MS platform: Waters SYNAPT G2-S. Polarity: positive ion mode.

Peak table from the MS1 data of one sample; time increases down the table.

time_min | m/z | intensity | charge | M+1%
0.08 | 89.933 | 2.9e2 | - | -
0.17 | 301.075 | 3.7e2 | - | -
0.18 | 429.246 | 3.0e2 | - | -
0.18 | 275.884 | 1.6e2 | - | -
0.20 | 200.138 | 2.7e2 | - | -
0.20 | 157.995 | 1.4e2 | - | -
0.20 | 149.015 | 1.0e2 | - | -
0.20 | 173.865 | 1.0e2 | - | -
0.20 | 286.899 | 6.5e1 | - | -
0.22 | 131.945 | 3.3e2 | - | -
0.22 | 86.946 | 1.0e2 | - | -
0.26 | 219.052 | 2.0e2 | - | -
0.26 | 150.909 | 1.8e2 | - | -
0.26 | 313.905 | 1.1e2 | - | -
0.26 | 144.977 | 1.0e2 | - | -
0.29 | 168.951 | 2.1e2 | - | -
0.29 | 218.865 | 1.8e2 | - | -
0.29 | 192.144 | 1.2e2 | - | -
0.29 | 133.057 | 9.5e1 | - | -
0.31 | 138.983 | 2.5e2 | - | -
0.31 | 307.859 | 2.5e2 | - | -
0.31 | 247.889 | 2.2e2 | - | -
0.31 | 281.098 | 2.1e2 | - | -
0.31 | 161.008 | 1.3e2 | - | -
0.31 | 177.122 | 1.0e2 | - | -
0.33 | 213.886 | 2.3e2 | - | -
0.33 | 217.857 | 1.5e2 | - | -
0.33 | 195.945 | 1.1e2 | - | -
0.35 | 166.989 | 1.4e2 | - | -
0.35 | 116.022 | 1.1e2 | - | -
0.35 | 101.942 | 8.8e1 | - | -
0.37 | 219.894 | 2.3e2 | - | -
0.37 | 309.938 | 1.9e2 | - | -
0.37 | 413.267 | 1.8e2 | - | -
0.37 | 261.909 | 1.7e2 | - | -
0.37 | 138.967 | 1.4e2 | - | -
0.37 | 181.117 | 9.0e1 | - | -
0.37 | 242.885 | 8.7e1 | - | -
0.37 | 179.986 | 7.1e1 | - | -
0.38 | 246.859 | 2.3e2 | - | -
0.38 | 214.139 | 1.7e2 | - | -
0.38 | 250.952 | 1.6e2 | - | -
0.38 | 296.906 | 1.1e2 | - | -
0.38 | 140.062 | 9.4e1 | - | -
0.38 | 174.123 | 6.2e1 | - | -
0.40 | 171.144 | 3.1e2 | - | -
0.40 | 194.112 | 2.6e2 | - | -
0.40 | 272.877 | 2.1e2 | - | -
0.40 | 109.962 | 1.2e2 | - | -
0.40 | 113.933 | 9.8e1 | - | -
0.40 | 363.789 | 8.7e1 | - | -
0.42 | 112.949 | 3.8e2 | - | -
0.42 | 173.072 | 2.0e2 | - | -
0.46 | 137.958 | 3.9e2 | - | -
0.46 | 126.981 | 3.2e2 | - | -
0.46 | 125.979 | 2.4e2 | - | -
0.46 | 135.985 | 2.2e2 | - | -
0.46 | 182.130 | 2.0e2 | - | -
0.46 | 172.969 | 2.0e2 | - | -
0.46 | 284.293 | 1.7e2 | - | -
0.46 | 284.239 | 1.6e2 | - | -
0.46 | 120.003 | 1.3e2 | - | -
0.46 | 168.008 | 9.4e1 | - | -
0.46 | 217.099 | 6.3e1 | - | -
0.48 | 156.036 | 3.3e2 | - | -
0.48 | 193.916 | 2.3e2 | - | -
0.48 | 174.142 | 1.5e2 | - | -
0.48 | 205.928 | 1.2e2 | - | -
0.48 | 185.888 | 1.2e2 | - | -
0.48 | 131.997 | 8.0e1 | - | -
0.50 | 114.964 | 3.5e2 | - | -
0.50 | 157.997 | 8.9e1 | - | -
0.52 | 114.957 | 4.7e2 | - | -
0.52 | 311.199 | 1.2e2 | - | -
0.52 | 98.978 | 1.0e2 | - | -
0.52 | 141.928 | 9.7e1 | - | -
0.54 | 94.958 | 4.0e2 | - | -
0.54 | 209.978 | 2.3e2 | - | -
0.54 | 159.953 | 8.0e1 | - | -
0.54 | 414.279 | 8.0e1 | - | -
0.56 | 127.972 | 4.4e2 | - | -
0.56 | 312.325 | 2.3e2 | - | -
0.56 | 179.913 | 1.9e2 | - | -
0.56 | 55.927 | 1.2e2 | - | -
0.58 | 229.138 | 3.9e2 | - | -
0.58 | 98.963 | 2.0e2 | - | -
0.58 | 407.240 | 1.5e2 | - | -
0.58 | 178.905 | 1.2e2 | - | -
0.60 | 190.928 | 4.3e2 | - | -
0.60 | 130.002 | 1.6e2 | - | -
0.60 | 307.856 | 1.4e2 | - | -
0.60 | 177.122 | 1.2e2 | - | -
0.62 | 103.949 | 1.5e2 | - | -
0.62 | 140.956 | 1.5e2 | - | -
0.64 | 98.967 | 1.8e2 | - | -
0.64 | 112.965 | 1.6e2 | - | -
0.68 | 138.965 | 1.9e2 | - | -
0.68 | 97.954 | 1.5e2 | - | -
0.68 | 293.109 | 1.0e2 | - | -
0.70 | 154.978 | 1.8e2 | - | -
0.70 | 174.144 | 1.7e2 | - | -
0.70 | 284.238 | 1.6e2 | - | -
0.70 | 86.945 | 1.6e2 | - | -
0.70 | 117.929 | 1.2e2 | - | -
0.70 | 317.049 | 1.2e2 | - | -
0.70 | 156.884 | 1.1e2 | - | -
0.72 | 154.976 | 2.3e2 | - | -
0.72 | 170.974 | 2.2e2 | - | -
0.72 | 181.103 | 2.1e2 | - | -
0.72 | 201.886 | 1.6e2 | - | -
0.74 | 150.909 | 3.3e2 | - | -
0.74 | 413.272 | 2.1e2 | - | -
0.74 | 307.859 | 1.2e2 | - | -
0.76 | 161.091 | 3.2e2 | - | -
0.76 | 158.956 | 1.8e2 | - | -
0.78 | 183.109 | 3.6e2 | - | -
0.78 | 223.903 | 2.7e2 | - | -
0.78 | 139.957 | 2.4e2 | - | -
0.78 | 92.959 | 2.0e2 | - | -
0.78 | 115.958 | 1.8e2 | - | -
0.78 | 156.955 | 1.5e2 | - | -
0.78 | 184.878 | 1.4e2 | - | -
0.78 | 138.958 | 1.2e2 | - | -
0.78 | 204.114 | 1.1e2 | - | -
0.80 | 246.862 | 3.4e2 | - | -
0.80 | 116.022 | 1.2e2 | - | -
0.80 | 101.957 | 9.2e1 | - | -
0.80 | 261.906 | 8.6e1 | - | -
0.82 | 145.029 | 2.0e2 | - | -
0.82 | 138.983 | 2.0e2 | - | -
0.82 | 105.027 | 1.4e2 | - | -
0.82 | 307.863 | 1.2e2 | - | -
0.82 | 167.911 | 1.1e2 | - | -
0.82 | 142.953 | 1.1e2 | - | -
0.82 | 127.949 | 9.8e1 | - | -
0.84 | 279.865 | 2.2e2 | - | -
0.84 | 199.178 | 1.8e2 | - | -
0.84 | 93.968 | 1.8e2 | - | -
0.84 | 157.996 | 1.6e2 | - | -
0.84 | 284.236 | 1.3e2 | - | -
0.84 | 166.990 | 1.2e2 | - | -
0.89 | 201.883 | 2.4e2 | - | -
0.89 | 407.235 | 6.8e1 | - | -
0.90 | 109.962 | 1.6e2 | - | -
0.92 | 190.928 | 3.8e2 | - | -
0.92 | 102.006 | 3.8e2 | - | -
0.92 | 126.966 | 3.0e2 | - | -
0.92 | 161.090 | 2.7e2 | - | -
0.92 | 219.053 | 2.1e2 | - | -
0.92 | 217.856 | 1.9e2 | - | -
0.92 | 184.880 | 1.7e2 | - | -
0.92 | 156.071 | 7.6e1 | - | -
0.92 | 115.972 | 6.5e1 | - | -
0.94 | 194.114 | 2.3e2 | - | -
0.94 | 177.123 | 1.8e2 | - | -
0.94 | 131.997 | 1.1e2 | - | -
0.96 | 309.936 | 2.2e2 | - | -
0.98 | 217.101 | 1.3e2 | - | -
0.99 | 114.963 | 2.4e2 | - | -
0.99 | 112.960 | 1.3e2 | - | -
0.99 | 218.923 | 9.2e1 | - | -
0.99 | 186.934 | 8.6e1 | - | -
1.01 | 219.931 | 1.6e2 | - | -
1.01 | 120.004 | 1.6e2 | - | -
1.01 | 270.888 | 1.1e2 | - | -
1.03 | 114.958 | 3.5e2 | - | -
1.03 | 192.935 | 2.9e2 | - | -
1.03 | 161.006 | 2.4e2 | - | -
1.03 | 279.862 | 2.3e2 | - | -
1.03 | 223.904 | 1.8e2 | - | -
1.03 | 213.884 | 1.8e2 | - | -
1.03 | 197.125 | 1.6e2 | - | -
1.03 | 261.904 | 1.5e2 | - | -
1.05 | 110.002 | 4.0e2 | - | -
1.05 | 214.913 | 3.5e2 | - | -
1.05 | 182.957 | 3.2e2 | - | -
1.05 | 100.925 | 3.1e2 | - | -
1.05 | 125.980 | 2.9e2 | - | -
1.05 | 246.858 | 2.7e2 | - | -
1.05 | 96.965 | 2.7e2 | - | -
1.05 | 133.920 | 2.1e2 | - | -
1.05 | 208.939 | 1.2e2 | - | -
1.10 | 230.886 | 4.7e2 | - | -
1.10 | 236.937 | 2.6e2 | - | -
1.10 | 176.980 | 2.4e2 | - | -
1.10 | 229.139 | 1.4e2 | - | -
1.10 | 114.978 | 6.8e1 | - | -
1.12 | 218.864 | 2.2e2 | - | -
1.12 | 230.861 | 1.1e2 | - | -
1.12 | 182.182 | 7.6e1 | - | -
1.14 | 154.983 | 1.5e2 | - | -
1.14 | 103.948 | 9.1e1 | - | -
1.16 | 301.076 | 4.3e2 | - | -
1.16 | 172.128 | 2.2e2 | - | -
1.16 | 127.951 | 1.3e2 | - | -
1.16 | 199.144 | 1.1e2 | - | -
1.18 | 141.929 | 1.6e2 | - | -
1.18 | 163.034 | 1.5e2 | - | -
1.18 | 140.062 | 1.4e2 | - | -
1.18 | 112.950 | 1.4e2 | - | -
